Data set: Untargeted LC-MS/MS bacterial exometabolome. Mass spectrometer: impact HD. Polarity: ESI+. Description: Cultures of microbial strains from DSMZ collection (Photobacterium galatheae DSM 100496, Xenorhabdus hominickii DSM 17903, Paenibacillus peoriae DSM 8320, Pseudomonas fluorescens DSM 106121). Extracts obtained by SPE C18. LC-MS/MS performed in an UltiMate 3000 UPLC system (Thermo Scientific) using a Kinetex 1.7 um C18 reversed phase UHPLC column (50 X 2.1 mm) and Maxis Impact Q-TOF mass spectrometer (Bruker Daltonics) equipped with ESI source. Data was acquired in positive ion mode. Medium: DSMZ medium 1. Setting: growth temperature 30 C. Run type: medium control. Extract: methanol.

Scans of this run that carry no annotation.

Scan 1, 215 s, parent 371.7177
70.014:23 72.029:14 86.049:47 110.027:8 118.046:19 120.042:22 127.048:51 129.064:12 155.048:100 156.048:10 183.119:72 195.122:11 211.119:19 217.109:29 223.120:11 245.106:18 256.124:9 274.136:17 284.121:64 285.126:16 302.135:23 370.198:9

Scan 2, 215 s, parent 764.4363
70.014:2 86.049:4 120.041:3 129.063:2 136.039:3 155.048:3 183.118:4 211.117:6 217.109:2 229.130:12 244.108:2 263.118:3 324.213:2 326.194:5 409.200:2 439.281:2 552.277:2 619.356:2 665.364:13 666.365:5 762.376:2 764.437:100

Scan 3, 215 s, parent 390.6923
70.013:28 72.030:18 84.032:18 86.048:62 110.028:39 120.041:67 129.064:38 157.075:17 183.119:18 229.130:23 262.105:21 271.113:33 275.110:18 280.118:21 284.118:28 318.149:60 327.157:17 340.661:21 341.157:100 341.658:60 367.686:24 390.693:46

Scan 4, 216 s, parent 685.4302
70.014:11 86.049:10 120.041:13 183.120:80 211.119:100 212.123:13 217.109:51 229.131:32 231.146:33 245.107:78 246.109:11 263.120:12 324.214:40 342.170:29 358.198:10 360.180:13 441.301:71 442.302:16 455.260:28 473.270:24 568.349:13 685.431:37

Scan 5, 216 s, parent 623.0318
86.049:4 120.041:5 129.063:4 289.925:4 291.920:4 331.939:8 333.933:4 351.948:6 353.944:4 393.959:19 413.968:12 415.966:12 455.981:14 457.981:4 475.987:18 477.983:30 540.004:82 541.007:9 558.015:28 623.032:100

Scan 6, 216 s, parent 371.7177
70.013:24 72.029:11 84.033:11 86.049:52 110.029:14 118.046:19 120.040:30 127.048:42 129.063:13 155.048:100 183.120:65 195.121:14 211.120:28 217.110:26 223.121:13 231.148:8 245.108:17 274.135:14 284.121:73 285.124:13 302.134:23 370.201:11

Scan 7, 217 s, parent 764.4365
70.014:3 86.048:4 120.041:6 129.063:4 183.120:11 197.102:2 211.118:9 229.132:18 244.106:4 245.108:3 263.116:3 324.212:3 326.193:6 423.218:4 439.286:3 534.355:3 552.279:2 665.364:14 666.372:6 762.383:4 762.509:3 764.436:100

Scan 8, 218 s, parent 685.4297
70.013:17 86.049:18 129.063:11 183.120:99 211.118:100 212.122:17 217.109:46 229.132:27 231.148:21 245.107:78 246.109:12 324.214:42 342.168:24 343.169:11 360.181:11 427.263:13 441.299:82 442.302:19 455.258:30 473.271:23 568.353:16 685.432:39

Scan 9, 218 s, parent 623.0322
120.041:4 289.925:5 331.939:7 351.947:6 353.942:4 393.961:14 413.968:8 415.965:8 455.981:14 457.979:4 475.989:15 477.983:31 540.003:77 541.006:8 558.014:29 623.033:100

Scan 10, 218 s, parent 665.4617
70.013:7 86.048:6 120.041:3 129.064:2 183.120:28 184.123:4 199.154:8 211.118:27 212.122:3 227.151:18 229.131:100 230.135:17 324.212:24 325.218:4 326.196:3 342.221:4 409.308:4 437.306:5 439.285:22 440.288:6 552.375:2 665.465:3

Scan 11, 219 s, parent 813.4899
70.013:16 120.041:18 183.121:41 211.118:45 217.107:18 226.096:20 229.131:100 230.138:15 231.148:15 245.109:15 261.104:14 324.215:22 326.194:14 345.182:14 360.179:20 427.251:14 439.283:35 441.299:34 442.301:15 471.248:16 584.349:15 813.495:41

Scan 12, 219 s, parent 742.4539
120.040:14 127.048:21 155.048:64 183.120:73 211.119:100 217.108:12 231.147:33 245.107:13 284.121:25 302.135:29 324.213:39 371.198:17 399.192:35 441.300:87 442.301:26 484.285:24 485.292:13 512.283:30 597.377:18 625.372:31 626.375:14 742.452:40

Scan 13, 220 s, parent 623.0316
289.926:4 331.939:7 351.946:7 353.941:4 393.961:12 413.966:11 415.963:10 455.981:12 457.977:5 475.986:17 477.984:32 540.003:82 541.006:8 558.015:25 623.033:100

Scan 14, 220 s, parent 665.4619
70.013:13 86.049:8 120.040:6 129.063:6 136.037:5 183.119:38 199.153:9 211.118:35 212.121:5 227.152:16 229.132:100 230.134:14 308.180:3 324.213:30 326.197:6 342.225:16 343.229:4 409.308:4 437.305:6 439.284:20 440.291:7 665.460:7

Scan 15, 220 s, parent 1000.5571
86.049:6 211.121:10 217.108:6 229.130:32 233.109:6 245.106:6 261.102:10 337.211:13 360.182:12 365.206:22 441.302:11 593.366:36 594.370:12 595.371:7 647.452:11 740.429:8 742.456:6 744.412:9 772.404:18 997.577:9 998.526:6 1000.561:100

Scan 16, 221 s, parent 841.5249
70.014:17 86.048:17 155.047:17 183.119:48 211.118:69 217.110:33 229.129:35 231.146:17 245.104:22 254.128:17 324.214:52 373.212:42 401.210:26 441.300:92 442.304:21 455.258:16 498.270:22 611.357:44 685.430:18 724.447:41 725.449:16 841.525:100

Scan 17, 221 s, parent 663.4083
70.013:11 86.049:2 120.041:2 129.064:1 183.120:20 184.123:2 197.102:2 211.119:8 225.098:1 227.151:2 229.131:100 230.134:15 239.117:4 322.161:27 323.164:4 324.214:3 342.226:4 407.257:4 435.253:3 436.258:1 439.286:7 440.289:2

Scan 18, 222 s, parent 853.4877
183.120:100 184.123:12 211.119:37 229.132:8 231.147:10 266.093:36 324.214:27 385.176:76 386.181:16 413.173:91 414.175:21 441.301:54 442.303:17 482.236:12 510.232:46 511.233:17 595.324:54 596.326:18 623.320:70 624.322:27 736.407:19 737.410:10

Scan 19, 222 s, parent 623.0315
129.065:4 289.925:6 291.924:4 331.939:7 351.946:7 353.942:4 393.960:15 413.968:9 415.965:10 455.981:14 475.988:16 477.983:28 540.003:78 541.007:9 558.013:31 559.016:4 623.032:100

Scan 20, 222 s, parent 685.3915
70.013:1 86.049:2 120.041:2 129.063:1 136.041:1 183.120:3 211.117:1 217.108:2 229.131:6 230.134:1 244.108:1 245.107:2 322.158:1 429.239:2 441.298:1 461.266:2 462.274:1 475.246:2 572.302:19 573.308:7 574.312:1 685.392:100

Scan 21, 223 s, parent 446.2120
70.013:8 72.030:8 86.048:18 110.028:24 120.042:19 129.064:12 136.038:14 274.085:20 283.090:15 317.125:100 318.150:7 331.131:11 373.669:36 374.176:23 374.668:7 379.111:8 391.684:12 396.675:70 397.176:24 397.678:7 398.182:7 446.211:51

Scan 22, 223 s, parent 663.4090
70.013:10 86.049:2 110.029:2 120.041:2 129.064:2 183.119:20 184.124:2 197.099:3 199.153:2 211.118:9 229.131:100 230.134:14 231.136:2 239.115:3 322.161:22 323.164:5 324.212:3 342.225:3 407.255:4 435.255:3 439.286:6 440.283:2

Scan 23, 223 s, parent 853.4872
70.013:9 183.120:100 211.119:33 217.108:9 229.131:18 231.148:11 266.093:30 324.212:23 385.177:62 386.177:15 413.173:68 414.177:20 441.300:43 442.301:11 482.235:9 510.232:34 511.232:10 595.325:39 596.328:18 623.320:46 624.323:21 736.407:14

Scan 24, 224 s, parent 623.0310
289.924:4 331.939:8 351.948:5 353.942:5 393.960:15 413.968:12 415.964:10 455.980:13 457.978:4 475.986:17 477.983:27 540.003:78 541.006:8 558.013:28 559.018:4 623.031:100

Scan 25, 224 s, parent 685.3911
70.014:4 84.035:3 86.049:4 120.040:8 129.065:4 136.039:4 143.083:2 169.068:2 183.119:8 201.097:2 211.117:6 215.115:2 217.102:3 226.096:3 229.128:8 245.109:2 326.188:2 342.171:2 461.263:3 572.302:16 573.310:7 685.391:100

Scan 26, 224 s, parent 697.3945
70.014:25 86.049:26 120.040:16 132.045:13 183.120:100 184.123:14 201.111:44 211.118:90 229.130:41 257.108:100 258.111:20 263.116:13 324.215:22 326.193:28 354.169:31 356.150:15 358.200:13 376.212:18 439.278:15 441.245:19 467.261:35 469.240:38

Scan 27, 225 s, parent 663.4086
70.014:13 86.049:4 110.030:3 120.041:4 129.063:3 136.038:3 183.120:19 184.124:3 197.101:2 211.120:9 229.131:100 230.134:13 239.118:4 244.110:2 322.161:29 323.166:5 324.216:2 342.223:4 343.229:2 407.256:6 435.252:5 439.285:5

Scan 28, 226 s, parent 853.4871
70.013:15 183.120:69 211.118:64 217.107:17 229.130:18 231.145:31 266.093:21 324.214:37 385.175:37 387.228:19 413.172:55 414.175:20 441.299:100 442.303:27 510.228:24 512.282:17 595.324:27 596.325:16 623.319:42 624.318:16 625.369:22 738.460:17

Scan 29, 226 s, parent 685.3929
70.013:7 86.049:17 120.041:15 129.063:9 136.039:12 170.027:4 171.048:4 183.121:16 211.116:19 217.110:5 226.090:5 229.130:15 245.108:7 263.121:4 280.147:4 370.189:5 441.300:5 475.253:6 572.304:16 573.309:5 683.336:5 685.390:100

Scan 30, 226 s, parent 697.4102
70.014:15 86.049:36 120.041:33 132.042:15 183.119:100 201.112:53 202.117:13 211.119:79 229.130:63 245.104:14 257.109:96 258.111:22 261.136:12 263.121:22 324.210:14 326.196:23 354.168:33 358.200:15 376.210:14 467.257:38 468.261:14 469.241:31

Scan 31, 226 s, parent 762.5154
70.014:9 86.050:5 183.119:31 211.119:43 212.120:6 213.134:6 229.131:100 230.135:11 308.182:10 324.213:21 326.189:5 326.228:6 421.237:8 421.276:20 423.285:5 439.284:32 440.290:8 506.365:8 534.359:12 536.377:9 552.375:8 762.517:30

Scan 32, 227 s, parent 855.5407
183.120:47 211.118:62 217.110:30 229.130:26 231.147:15 245.107:14 268.143:19 302.133:18 324.213:42 387.230:33 388.232:16 415.220:18 441.300:89 442.301:26 484.285:15 512.282:30 597.380:18 625.374:51 626.376:18 685.433:15 738.458:32 855.542:100

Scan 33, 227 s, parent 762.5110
70.013:7 86.049:6 183.120:30 184.123:5 211.118:17 212.123:3 213.136:4 229.131:100 230.134:13 324.177:6 324.212:10 393.240:6 421.237:29 422.239:7 423.286:4 439.284:20 440.288:6 506.328:8 534.330:9 535.333:3 552.374:3 762.520:7

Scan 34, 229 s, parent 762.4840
70.013:8 86.050:9 129.063:4 136.040:5 183.120:34 184.122:6 211.119:24 213.134:6 229.131:100 230.135:14 296.215:4 308.180:5 324.178:7 324.212:12 325.220:4 421.239:19 422.239:7 423.289:4 439.284:19 506.330:8 534.335:8 760.457:4

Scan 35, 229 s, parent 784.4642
70.014:8 72.030:5 86.048:9 120.042:6 129.064:5 155.051:6 171.083:5 183.118:15 198.060:5 213.132:5 217.096:7 229.130:14 230.144:5 324.214:5 326.164:6 342.227:5 439.288:5 495.277:6 671.367:6 751.368:5 782.407:6 784.465:100

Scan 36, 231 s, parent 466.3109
86.049:10 110.030:8 120.042:8 129.063:9 157.068:8 158.048:19 159.083:13 185.102:8 199.120:17 209.106:23 211.122:23 213.138:24 227.119:27 227.156:12 243.153:9 295.225:9 319.229:37 320.228:13 337.239:70 338.242:15 412.276:100 413.280:24

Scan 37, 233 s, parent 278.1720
91.008:48 105.026:57 115.013:13 117.029:70 129.031:25 141.034:10 155.051:39 178.048:32 179.055:38 191.057:100 192.063:25 193.072:17 203.059:26 204.067:36 205.074:54 206.078:10 217.076:14 218.084:76 219.088:13 233.109:83 234.113:13 278.172:40

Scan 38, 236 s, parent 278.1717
84.033:9 91.008:45 105.026:59 115.013:12 117.029:64 129.032:24 141.034:12 155.052:44 178.048:34 179.055:37 191.057:100 192.062:24 193.072:14 203.058:25 204.066:28 205.074:52 217.076:12 218.084:64 219.089:12 233.110:73 234.113:15 278.172:37

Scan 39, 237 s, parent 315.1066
70.013:6 86.049:5 104.990:41 110.028:16 112.045:5 116.942:6 120.041:14 123.079:6 129.063:12 149.025:100 150.030:6 152.972:7 156.045:4 170.026:5 186.006:12 209.067:4 214.006:63 215.009:11 225.077:5 225.138:5 229.117:5 292.963:5

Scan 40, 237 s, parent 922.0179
70.013:4 86.050:4 120.043:7 183.117:6 211.124:5 216.075:5 217.105:6 229.130:6 276.132:4 324.217:6 338.159:4 339.147:4 361.186:4 439.282:4 441.240:4 441.294:15 485.227:8 575.312:4 584.251:4 651.384:5 695.361:5 922.018:100

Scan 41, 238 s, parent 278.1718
84.032:7 91.008:41 105.027:51 115.013:12 117.029:64 129.032:21 141.033:8 155.051:35 178.047:29 179.054:37 191.056:100 192.062:24 193.072:16 203.058:25 204.066:25 205.075:50 206.077:7 217.076:14 218.084:52 233.110:56 234.112:11 278.172:41

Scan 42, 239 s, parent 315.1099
70.013:11 84.032:10 86.048:7 91.007:6 98.931:19 103.008:4 104.990:36 105.025:6 110.029:21 112.047:4 120.040:12 129.064:6 136.041:11 149.024:100 150.029:8 155.046:4 156.045:5 183.116:6 214.006:50 215.009:19 216.003:7 292.972:6

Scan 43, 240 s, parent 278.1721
91.008:58 103.010:12 105.026:78 117.029:65 129.031:23 141.033:13 155.052:48 178.048:23 179.056:49 191.057:100 192.062:28 193.073:18 203.059:36 204.067:45 205.074:55 206.079:12 217.075:13 218.084:67 219.087:12 233.109:96 234.114:15 278.171:45

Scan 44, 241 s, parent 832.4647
70.014:2 86.049:2 120.040:1 156.042:1 183.119:2 184.121:1 211.121:2 226.096:1 229.134:6 230.129:1 324.211:1 439.280:1 441.305:1 461.281:2 514.239:1 574.356:1 582.322:1 622.323:1 719.384:8 720.375:3 829.033:2 832.463:100

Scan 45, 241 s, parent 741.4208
86.049:9 115.046:7 116.028:8 129.063:13 155.048:8 183.119:19 211.116:10 227.089:8 229.129:8 245.105:10 255.091:37 256.098:10 283.090:88 284.092:12 324.216:11 352.155:7 380.150:100 381.155:25 441.298:16 465.245:10 466.251:7 493.237:26

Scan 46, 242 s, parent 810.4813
70.013:7 86.051:11 129.063:10 155.048:4 183.120:48 184.124:5 211.119:18 229.131:100 230.134:19 322.165:6 324.221:4 342.226:4 344.183:6 372.180:11 439.286:29 440.287:12 441.245:9 469.243:46 470.241:10 545.017:4 554.335:8 582.326:15

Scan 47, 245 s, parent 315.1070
70.014:4 84.035:3 86.048:4 98.927:5 104.991:23 109.058:5 110.028:15 112.046:4 120.040:10 127.039:3 129.064:6 130.050:3 136.041:7 149.025:100 150.030:6 158.061:3 175.088:4 183.117:3 195.114:4 214.005:14 253.139:3

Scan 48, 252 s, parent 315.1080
86.049:5 93.024:7 98.932:6 104.990:43 105.995:5 110.029:15 115.043:8 116.944:5 120.041:12 124.047:5 125.025:5 129.062:6 149.024:100 150.028:5 151.086:5 180.010:5 186.006:14 198.009:6 250.948:6 273.128:5 292.963:7 313.176:5

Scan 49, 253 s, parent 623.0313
289.926:6 290.908:4 291.920:4 331.940:9 351.946:7 353.943:6 393.961:20 413.967:14 415.965:12 455.981:15 457.973:5 475.989:18 477.983:31 540.003:90 541.007:8 558.013:35 559.018:4 623.032:100

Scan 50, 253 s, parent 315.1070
69.018:7 70.013:6 81.020:5 84.031:5 104.991:27 110.028:16 116.944:5 120.041:7 129.064:14 132.044:5 136.036:5 137.057:5 149.025:100 150.028:15 155.052:8 186.008:18 198.009:5 200.136:8 214.011:6 240.028:9 243.127:5 267.070:6

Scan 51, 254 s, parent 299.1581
70.012:5 84.031:11 95.015:5 95.041:6 98.929:12 106.022:100 107.025:11 110.028:11 116.944:10 120.041:8 123.075:6 129.062:7 130.012:6 134.959:9 159.058:5 185.074:7 198.009:8 199.096:7 253.070:7 254.033:5 255.076:5 274.960:5

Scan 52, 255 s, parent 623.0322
289.924:5 331.941:8 351.947:9 353.943:5 391.966:4 393.960:17 413.967:11 415.962:11 455.979:16 457.974:5 475.989:19 477.983:35 478.986:4 540.003:87 541.005:10 558.012:30 623.032:100

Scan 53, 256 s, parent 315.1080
84.032:9 86.048:7 98.930:4 104.990:43 110.028:12 112.045:4 120.040:4 127.072:4 129.063:5 130.025:6 134.962:5 149.025:100 150.028:16 154.126:4 167.052:5 175.007:4 186.005:5 200.137:6 213.087:5 214.007:5 255.103:4 292.967:4

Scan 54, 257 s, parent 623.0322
289.927:6 331.938:8 351.946:5 353.941:5 393.962:16 395.956:4 413.970:9 415.965:10 455.980:11 457.975:6 475.987:14 477.984:33 478.986:4 540.003:84 541.006:8 558.014:30 623.032:100

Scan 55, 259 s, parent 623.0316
331.937:7 351.943:5 353.943:4 393.962:18 413.969:12 415.965:13 455.982:17 457.975:6 475.988:20 477.983:37 540.003:90 541.004:10 558.015:29 623.031:100

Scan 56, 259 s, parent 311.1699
82.999:3 84.032:3 107.005:3 108.987:5 110.028:3 111.002:10 112.045:3 120.040:4 125.019:3 135.004:4 149.026:4 149.057:3 153.021:33 154.025:3 163.079:4 181.020:3 181.093:9 191.078:16 192.077:4 209.091:100 210.095:8 237.089:15

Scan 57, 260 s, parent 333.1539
86.049:5 95.006:3 104.991:20 105.995:3 110.032:11 120.042:9 122.031:3 129.066:5 136.041:4 147.081:4 149.025:100 150.028:9 167.061:6 185.073:3 292.971:4 333.151:22

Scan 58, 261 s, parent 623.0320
289.925:4 331.942:6 351.948:7 393.960:17 413.969:12 415.962:11 455.980:15 457.977:5 475.987:20 477.984:31 540.003:81 541.007:9 558.014:33 559.018:4 623.033:100

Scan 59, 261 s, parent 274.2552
70.018:3 84.033:5 88.031:9 98.932:9 102.050:3 103.051:3 106.043:9 110.031:5 151.030:3 194.974:6 195.111:3 230.225:4 256.243:24 257.253:5 274.255:100

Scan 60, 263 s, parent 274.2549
88.028:14 91.006:4 98.930:4 106.042:5 109.062:4 110.030:5 129.062:4 132.920:4 134.967:4 172.995:4 188.934:4 256.244:24 257.245:4 274.255:100

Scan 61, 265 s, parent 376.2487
125.032:3 126.015:1 191.093:1 208.117:6 209.102:17 210.104:2 218.103:7 219.091:2 274.173:1 275.157:9 276.161:1 292.185:33 293.170:15 294.175:3 302.170:29 303.173:6 343.215:1 358.238:3 359.239:1 376.249:100

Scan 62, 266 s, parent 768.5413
376.248:96 377.252:22 378.258:3 393.279:4 394.260:11 395.264:2 398.231:100 399.236:8

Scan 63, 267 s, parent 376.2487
84.033:2 110.028:2 125.031:3 126.018:2 191.089:3 208.117:4 209.104:15 210.107:3 218.104:6 275.155:13 276.161:2 292.184:39 292.969:2 293.170:17 294.174:2 294.196:2 295.173:2 302.170:36 303.174:5 343.214:2 358.236:4 376.249:100
